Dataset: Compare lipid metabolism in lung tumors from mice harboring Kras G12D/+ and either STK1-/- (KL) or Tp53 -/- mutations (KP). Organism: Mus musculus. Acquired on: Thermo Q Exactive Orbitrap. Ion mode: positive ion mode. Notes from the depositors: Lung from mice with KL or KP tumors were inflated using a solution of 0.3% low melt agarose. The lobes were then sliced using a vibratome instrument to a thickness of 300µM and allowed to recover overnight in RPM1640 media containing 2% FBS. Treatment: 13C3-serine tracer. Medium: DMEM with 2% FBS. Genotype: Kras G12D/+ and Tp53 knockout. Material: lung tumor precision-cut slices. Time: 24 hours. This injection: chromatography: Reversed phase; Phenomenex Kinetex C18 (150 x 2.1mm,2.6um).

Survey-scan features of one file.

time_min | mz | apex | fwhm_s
12.59 | 733.557 | 7.0e6 | 12
12.59 | 820.621 | 6.8e6 | 8
12.59 | 1422.125 | 5.7e6 | 5
12.59 | 1470.088 | 4.4e6 | 6
12.59 | 1420.112 | 4.2e6 | 5
12.59 | 778.575 | 3.3e6 | 6
12.59 | 1462.160 | 3.3e6 | 5
12.59 | 1499.116 | 1.0e6 | 2
12.59 | 1523.216 | 8.2e5 | 3
12.59 | 840.574 | 8.2e5 | 19
12.59 | 803.577 | 7.7e5 | 5
12.59 | 863.684 | 7.2e5 | 6
12.59 | 847.689 | 6.9e5 | 2
12.59 | 764.676 | 6.9e6 | 9
12.59 | 685.531 | 1.1e6 | 3
12.59 | 971.722 | 9.7e5 | 6
12.59 | 1434.090 | 9.6e5 | 4
12.59 | 1484.105 | 6.9e5 | 4
12.59 | 1526.151 | 6.3e5 | 3
12.60 | 632.525 | 5.5e6 | 11
12.60 | 1446.086 | 2.5e6 | 6
12.60 | 1437.107 | 2.2e6 | 5
12.60 | 876.774 | 1.2e6 | 7
12.61 | 561.524 | 6.6e6 | 6
12.61 | 1448.140 | 3.5e6 | 5
12.61 | 731.543 | 2.5e6 | 6
12.61 | 1515.195 | 1.4e6 | 6
12.61 | 1497.152 | 1.4e6 | 5
12.61 | 1488.177 | 9.9e5 | 4
12.61 | 1539.202 | 9.9e5 | 3
12.61 | 1525.227 | 8.6e5 | 4
12.61 | 1452.078 | 8.3e5 | 4
12.62 | 797.652 | 6.0e6 | 7
12.62 | 1466.185 | 3.7e6 | 6
12.62 | 1472.100 | 3.0e6 | 8
12.62 | 1426.063 | 2.4e6 | 5
12.62 | 1446.129 | 2.3e6 | 5
12.62 | 1490.188 | 1.9e6 | 4
12.62 | 808.775 | 1.7e6 | 14
12.62 | 615.498 | 1.1e6 | 13
12.62 | 911.825 | 1.1e6 | 36
12.62 | 764.522 | 9.6e5 | 11
12.62 | 598.540 | 8.6e5 | 14
12.62 | 549.488 | 7.3e5 | 4
12.63 | 1436.103 | 2.3e6 | 5
12.63 | 1472.143 | 1.4e6 | 6
12.63 | 802.574 | 1.2e6 | 10
12.63 | 748.640 | 1.1e6 | 5
12.63 | 597.488 | 8.6e5 | 9
12.63 | 1313.867 | 6.6e5 | 6
12.64 | 756.634 | 6.2e6 | 5
12.64 | 540.503 | 5.5e6 | 5
12.64 | 575.540 | 3.4e6 | 6
12.64 | 813.770 | 3.2e6 | 14
12.64 | 1449.145 | 2.6e6 | 5
12.64 | 1498.162 | 2.0e6 | 12
12.64 | 1564.166 | 1.5e6 | 13
12.64 | 788.543 | 1.3e6 | 13
12.64 | 871.625 | 1.1e6 | 26
12.64 | 808.621 | 9.5e5 | 6
12.64 | 1471.133 | 9.4e5 | 9
12.64 | 823.748 | 7.9e5 | 14
12.65 | 1473.106 | 2.6e6 | 6
12.65 | 551.503 | 1.4e6 | 19
12.65 | 591.498 | 1.4e6 | 10
12.65 | 738.624 | 1.3e6 | 5
12.65 | 799.659 | 1.0e6 | 7
12.65 | 855.784 | 9.4e5 | 15
12.65 | 1175.814 | 8.7e5 | 5
12.65 | 538.519 | 6.2e5 | 18
12.66 | 573.487 | 4.3e6 | 6
12.66 | 563.540 | 2.8e6 | 5
12.66 | 848.616 | 2.4e6 | 6
12.66 | 1408.103 | 2.0e6 | 5
12.66 | 884.769 | 1.3e6 | 11
12.66 | 689.514 | 1.2e6 | 5
12.66 | 853.778 | 1.1e6 | 17
12.66 | 890.817 | 1.1e6 | 8
12.66 | 868.606 | 6.9e5 | 3
12.66 | 772.696 | 6.7e5 | 13
12.66 | 1478.095 | 4.3e6 | 5
12.66 | 806.569 | 3.5e6 | 13
12.66 | 1457.112 | 2.6e6 | 8
12.66 | 1493.209 | 2.1e6 | 4
12.66 | 846.637 | 1.6e6 | 6
12.66 | 1364.990 | 1.1e6 | 4
12.66 | 912.648 | 1.0e6 | 8
12.66 | 722.501 | 1.0e6 | 3
12.66 | 1542.221 | 9.7e5 | 7
12.66 | 630.553 | 7.8e5 | 3
12.66 | 814.558 | 7.2e5 | 5
12.67 | 607.391 | 2.2e6 | 4
12.67 | 1474.113 | 2.1e6 | 4
12.67 | 1108.772 | 1.8e6 | 4
12.67 | 1624.226 | 1.2e6 | 5
12.67 | 1545.110 | 1.0e6 | 6
12.67 | 1535.199 | 7.5e5 | 4
12.67 | 1567.181 | 6.4e5 | 5
12.68 | 1342.928 | 4.9e6 | 4
12.68 | 1559.218 | 3.6e6 | 10
12.68 | 835.669 | 2.1e6 | 5
12.68 | 1546.120 | 1.9e6 | 5
12.68 | 849.620 | 1.7e6 | 6
12.68 | 1588.169 | 1.7e6 | 4
12.68 | 685.435 | 1.6e6 | 6
12.68 | 781.619 | 1.1e6 | 5
12.68 | 1609.234 | 1.1e6 | 5
12.68 | 1524.128 | 1.0e6 | 5
12.68 | 1511.125 | 8.5e5 | 5
12.68 | 524.540 | 8.2e5 | 4
12.68 | 932.846 | 7.3e5 | 5
12.68 | 1326.870 | 7.3e5 | 4
12.68 | 687.495 | 7.1e5 | 8
12.68 | 1340.886 | 6.5e5 | 3
12.69 | 798.540 | 2.7e6 | 5
12.69 | 1552.110 | 1.7e6 | 4
12.69 | 978.848 | 1.2e6 | 11
12.69 | 1430.092 | 1.1e6 | 9
12.69 | 1542.964 | 1.1e6 | 5
12.69 | 1561.224 | 8.3e5 | 4
12.69 | 1562.152 | 7.6e5 | 13
12.69 | 856.788 | 6.7e5 | 12
12.70 | 1508.199 | 4.2e6 | 5
12.70 | 629.550 | 1.6e6 | 5
12.70 | 1500.168 | 1.1e6 | 6
12.70 | 1581.204 | 9.8e5 | 4
12.70 | 1606.214 | 7.3e5 | 11
12.71 | 1482.180 | 2.8e6 | 8
12.71 | 624.236 | 8.8e5 | 5
12.71 | 1608.228 | 8.8e5 | 10
12.71 | 1544.107 | 8.6e5 | 6
12.71 | 1325.867 | 7.4e5 | 9
12.72 | 1574.210 | 4.6e6 | 5
12.72 | 1538.153 | 3.9e6 | 5
12.72 | 1549.198 | 2.3e6 | 7
12.72 | 1464.136 | 2.2e6 | 6
12.72 | 757.584 | 2.0e6 | 5
12.72 | 870.622 | 1.9e6 | 17
12.72 | 936.750 | 8.1e5 | 7
12.72 | 979.852 | 7.4e5 | 4
12.72 | 736.612 | 6.8e5 | 4
12.73 | 1522.117 | 2.0e6 | 8
12.73 | 1582.216 | 1.4e6 | 10
12.73 | 647.503 | 1.3e6 | 5
12.73 | 859.798 | 9.0e5 | 20
12.73 | 771.983 | 7.3e5 | 3
12.73 | 1556.200 | 4.8e6 | 5
12.73 | 1496.162 | 3.3e6 | 6
12.73 | 1528.111 | 3.1e6 | 7
12.73 | 665.514 | 2.9e6 | 6
12.73 | 1134.788 | 2.6e6 | 4
12.73 | 1483.187 | 1.9e6 | 7
12.73 | 822.658 | 1.3e6 | 6
12.73 | 1492.161 | 1.0e6 | 8
12.73 | 1522.234 | 8.2e5 | 4
12.73 | 1544.968 | 6.3e5 | 4
12.74 | 611.540 | 3.1e6 | 6
12.74 | 910.822 | 2.0e6 | 17
12.74 | 802.575 | 1.5e6 | 7
12.74 | 823.665 | 1.2e6 | 4
12.74 | 1494.183 | 9.2e5 | 4
12.74 | 890.816 | 8.5e5 | 3
12.75 | 703.574 | 1.6e6 | 9
12.75 | 1508.131 | 1.6e6 | 7
12.75 | 811.749 | 1.0e6 | 12
12.75 | 816.587 | 9.7e5 | 6
12.75 | 687.628 | 8.8e5 | 5
12.75 | 793.703 | 7.4e5 | 5
12.76 | 1530.122 | 3.7e6 | 5
12.76 | 730.564 | 3.7e6 | 7
12.76 | 1490.151 | 2.1e6 | 6
12.76 | 788.662 | 1.7e6 | 5
12.76 | 1523.122 | 1.3e6 | 10
12.76 | 1562.214 | 7.6e5 | 5
12.76 | 1476.079 | 6.6e5 | 8
12.77 | 774.541 | 6.2e6 | 7
12.77 | 1548.250 | 8.1e5 | 8
12.77 | 815.695 | 6.8e5 | 6
12.78 | 1480.110 | 4.0e6 | 11
12.78 | 641.514 | 3.5e6 | 6
12.78 | 800.556 | 1.9e6 | 5
12.78 | 1534.212 | 1.8e6 | 5
12.78 | 579.535 | 8.9e5 | 8
12.78 | 792.648 | 7.4e5 | 4
12.78 | 926.728 | 7.1e5 | 7
12.78 | 790.515 | 6.4e5 | 5
12.79 | 1507.128 | 3.3e6 | 7
12.79 | 1601.229 | 1.6e6 | 10
12.79 | 1538.200 | 8.2e5 | 11
12.79 | 580.593 | 8.1e5 | 4
12.79 | 587.540 | 7.1e5 | 6
12.79 | 596.525 | 6.4e5 | 4
12.79 | 541.483 | 2.8e6 | 4
12.79 | 563.465 | 1.6e6 | 5
12.79 | 1583.220 | 1.6e6 | 13
12.79 | 803.577 | 1.0e6 | 7
12.79 | 854.780 | 7.2e5 | 10
12.79 | 663.496 | 6.5e5 | 4
12.80 | 780.587 | 5.3e6 | 6
12.80 | 660.547 | 2.6e6 | 6
12.80 | 782.650 | 2.0e6 | 7
12.80 | 623.503 | 1.9e6 | 5
12.81 | 599.610 | 7.3e6 | 5
12.81 | 1540.166 | 4.0e6 | 10
12.81 | 617.514 | 3.8e6 | 7
12.81 | 1600.224 | 1.8e6 | 12
12.81 | 807.635 | 1.4e6 | 6
12.81 | 716.595 | 1.1e6 | 6
12.81 | 605.528 | 8.8e5 | 7
12.82 | 1498.121 | 3.9e6 | 6
12.82 | 888.647 | 1.9e6 | 13
12.82 | 1475.124 | 1.3e6 | 4
12.82 | 1483.128 | 1.2e6 | 9
12.82 | 1509.164 | 1.2e6 | 5
12.82 | 882.754 | 1.1e6 | 8
12.82 | 850.631 | 1.1e6 | 20
12.82 | 1568.194 | 8.4e5 | 9
12.82 | 927.793 | 7.7e5 | 14
12.82 | 520.472 | 7.6e5 | 3
12.83 | 1550.210 | 6.7e6 | 7
12.83 | 697.365 | 4.3e6 | 5
12.83 | 1585.237 | 2.4e6 | 7
12.83 | 613.555 | 1.5e6 | 5
12.83 | 851.635 | 1.0e6 | 5
12.83 | 639.496 | 7.3e5 | 4
12.83 | 1539.220 | 7.2e5 | 5
12.84 | 1524.135 | 1.7e6 | 6
12.84 | 1495.142 | 1.7e6 | 5
12.84 | 1477.138 | 7.3e5 | 4
12.84 | 1531.216 | 7.0e5 | 4
12.85 | 734.605 | 5.6e6 | 6
12.85 | 592.566 | 2.3e6 | 6
12.85 | 575.559 | 1.3e6 | 7
12.85 | 1448.106 | 7.0e5 | 7
12.85 | 1450.116 | 6.3e5 | 5
12.86 | 1492.131 | 6.8e6 | 5
12.86 | 1598.210 | 7.6e5 | 8
12.86 | 826.572 | 7.4e5 | 12
12.86 | 1584.235 | 2.5e6 | 7
12.86 | 1506.183 | 1.8e6 | 6
12.86 | 1566.182 | 1.2e6 | 6
12.86 | 1476.130 | 1.1e6 | 6
12.86 | 1519.184 | 1.0e6 | 5
12.86 | 1503.147 | 1.0e6 | 5
12.86 | 1548.134 | 6.8e5 | 6
12.87 | 1626.242 | 4.7e6 | 5
12.87 | 790.654 | 4.4e6 | 5
12.87 | 1573.262 | 3.1e6 | 6
12.87 | 1560.234 | 2.8e6 | 7
12.87 | 1522.177 | 2.1e6 | 14
12.87 | 1566.238 | 1.7e6 | 6
12.87 | 758.650 | 9.8e5 | 5
12.87 | 656.569 | 8.8e5 | 6
12.87 | 1550.150 | 8.8e5 | 5
12.87 | 815.553 | 6.4e5 | 13
12.88 | 767.614 | 3.5e6 | 7
12.88 | 574.555 | 2.8e6 | 6
12.88 | 1542.145 | 2.2e6 | 4
12.88 | 1584.189 | 2.1e6 | 5
12.88 | 732.579 | 1.5e6 | 4
12.88 | 818.566 | 1.4e6 | 6
12.88 | 1563.221 | 1.3e6 | 6
12.88 | 646.613 | 1.2e6 | 3
12.88 | 607.556 | 9.6e5 | 6
12.88 | 759.609 | 8.3e5 | 8
12.88 | 1596.315 | 8.1e5 | 5
12.88 | 1590.239 | 8.1e5 | 4
12.88 | 1583.283 | 8.0e5 | 3
12.89 | 769.621 | 6.3e6 | 7
12.89 | 1557.231 | 5.0e6 | 5
12.89 | 708.556 | 2.7e6 | 9
12.89 | 628.602 | 1.2e6 | 6
12.89 | 1610.250 | 1.2e6 | 6
12.90 | 1607.244 | 2.2e6 | 4
12.90 | 1649.294 | 2.1e6 | 5
12.90 | 655.566 | 1.2e6 | 8
12.90 | 770.558 | 1.1e6 | 10
12.90 | 1554.223 | 9.0e5 | 7
12.90 | 1567.242 | 8.9e5 | 9
12.90 | 589.418 | 8.2e5 | 3
12.91 | 1622.330 | 7.0e6 | 5
12.91 | 766.610 | 5.9e6 | 8
12.91 | 716.559 | 5.8e6 | 8
12.91 | 802.677 | 2.4e6 | 6
12.91 | 758.606 | 1.9e6 | 7
12.91 | 1597.318 | 7.6e5 | 5
12.91 | 836.660 | 7.1e5 | 7
12.92 | 709.559 | 1.4e6 | 9
12.92 | 1356.910 | 8.7e5 | 6
12.92 | 768.617 | 8.6e5 | 6
12.93 | 946.718 | 2.6e6 | 6
12.93 | 805.680 | 1.3e6 | 8
12.93 | 849.626 | 1.2e6 | 9
12.93 | 1545.231 | 1.2e6 | 6
12.93 | 808.622 | 6.7e5 | 15
12.93 | 1589.234 | 6.6e5 | 5
12.93 | 570.573 | 4.1e6 | 5
12.93 | 1609.248 | 1.4e6 | 6
12.93 | 860.613 | 1.2e6 | 13
12.93 | 1529.236 | 1.0e6 | 6
12.94 | 1626.297 | 9.5e5 | 8
12.94 | 1531.246 | 7.1e5 | 6
12.94 | 724.563 | 6.8e5 | 7
12.94 | 577.519 | 6.6e5 | 13
12.95 | 782.596 | 1.9e6 | 5
12.95 | 938.662 | 9.3e5 | 4
12.95 | 742.610 | 9.0e5 | 6
12.95 | 1361.865 | 8.4e5 | 6
12.95 | 889.700 | 8.2e5 | 7
12.96 | 1339.882 | 6.1e6 | 8
12.96 | 862.632 | 4.5e6 | 7
12.96 | 567.498 | 4.0e6 | 6
12.96 | 1546.233 | 8.3e5 | 9
12.96 | 512.197 | 7.8e5 | 12
12.96 | 1603.242 | 7.5e5 | 7
12.96 | 665.460 | 6.6e5 | 3
12.97 | 820.584 | 1.6e6 | 6
12.97 | 1136.802 | 1.0e6 | 6
12.97 | 839.553 | 9.5e5 | 10
12.97 | 815.553 | 9.0e5 | 22
12.97 | 954.723 | 8.9e5 | 7
12.97 | 520.472 | 6.7e5 | 4
12.98 | 972.734 | 5.9e6 | 6
12.98 | 826.632 | 2.1e6 | 9
12.98 | 790.575 | 1.5e6 | 5
12.98 | 1627.299 | 7.7e5 | 5
12.99 | 812.618 | 4.8e6 | 8
12.99 | 600.571 | 4.1e6 | 5
12.99 | 618.581 | 4.1e6 | 5
12.99 | 589.480 | 2.6e6 | 6
12.99 | 666.639 | 1.7e6 | 6
12.99 | 917.555 | 1.3e6 | 3
12.99 | 552.497 | 9.4e5 | 5
12.99 | 756.701 | 7.3e5 | 8
12.99 | 853.676 | 6.8e5 | 4
12.99 | 1561.196 | 6.3e5 | 7
13.00 | 760.621 | 2.2e6 | 8
13.00 | 696.613 | 2.2e6 | 4
13.00 | 785.588 | 1.4e6 | 8
13.00 | 886.767 | 1.0e6 | 12
13.00 | 870.694 | 7.8e5 | 9
13.00 | 623.503 | 5.8e6 | 5
13.00 | 811.606 | 5.4e6 | 7
13.00 | 873.640 | 1.8e6 | 26
13.00 | 855.723 | 1.1e6 | 12
13.00 | 678.603 | 1.1e6 | 4
13.00 | 884.769 | 1.0e6 | 10
13.00 | 827.635 | 1.0e6 | 8
13.00 | 853.777 | 9.3e5 | 14
13.00 | 796.665 | 8.9e5 | 10
13.00 | 867.683 | 8.8e5 | 13
13.00 | 762.529 | 8.6e5 | 5
13.00 | 679.469 | 7.9e5 | 5
13.01 | 663.495 | 4.6e6 | 5
13.01 | 616.529 | 4.4e6 | 5
13.01 | 914.663 | 3.2e6 | 7
13.01 | 928.832 | 3.1e6 | 21
13.01 | 562.555 | 1.4e6 | 5
13.01 | 756.553 | 1.2e6 | 23
13.01 | 810.637 | 1.2e6 | 6
13.01 | 978.848 | 1.1e6 | 9
13.01 | 789.547 | 1.0e6 | 19
13.01 | 1625.292 | 8.3e5 | 8
13.01 | 620.588 | 7.4e5 | 4
13.01 | 612.592 | 7.4e5 | 8
13.01 | 868.604 | 6.7e5 | 21
13.01 | 883.757 | 6.5e5 | 5
13.01 | 908.769 | 6.5e5 | 6
13.01 | 858.794 | 6.3e5 | 12
13.01 | 770.650 | 6.3e5 | 16
13.01 | 764.522 | 6.2e5 | 7
13.02 | 836.614 | 4.7e6 | 8
13.02 | 792.698 | 1.1e6 | 14
13.02 | 804.625 | 1.1e6 | 10
13.02 | 1024.815 | 1.1e6 | 12
13.02 | 697.617 | 9.7e5 | 5
13.02 | 581.569 | 6.7e5 | 5
13.02 | 859.797 | 6.4e5 | 14
13.03 | 931.842 | 2.8e6 | 24
13.03 | 885.763 | 2.1e6 | 9
13.03 | 854.719 | 2.0e6 | 12
13.03 | 866.713 | 1.3e6 | 10
13.03 | 1020.800 | 1.1e6 | 9
13.03 | 845.608 | 7.4e5 | 9
13.03 | 841.577 | 6.4e5 | 6
13.04 | 531.462 | 9.0e5 | 21
13.04 | 1629.259 | 7.8e5 | 4
13.04 | 818.589 | 7.3e5 | 14
13.05 | 851.710 | 2.3e6 | 13
13.05 | 1023.811 | 1.3e6 | 11
13.05 | 580.566 | 1.2e6 | 5
13.05 | 953.790 | 8.4e5 | 11
13.05 | 743.577 | 7.8e5 | 15
13.05 | 935.823 | 7.1e5 | 10
13.05 | 704.578 | 6.3e5 | 11
13.06 | 817.640 | 4.1e6 | 8
13.06 | 933.848 | 1.0e6 | 19
13.06 | 932.865 | 7.4e5 | 9
13.07 | 872.637 | 2.9e6 | 25
13.07 | 888.647 | 2.8e6 | 7
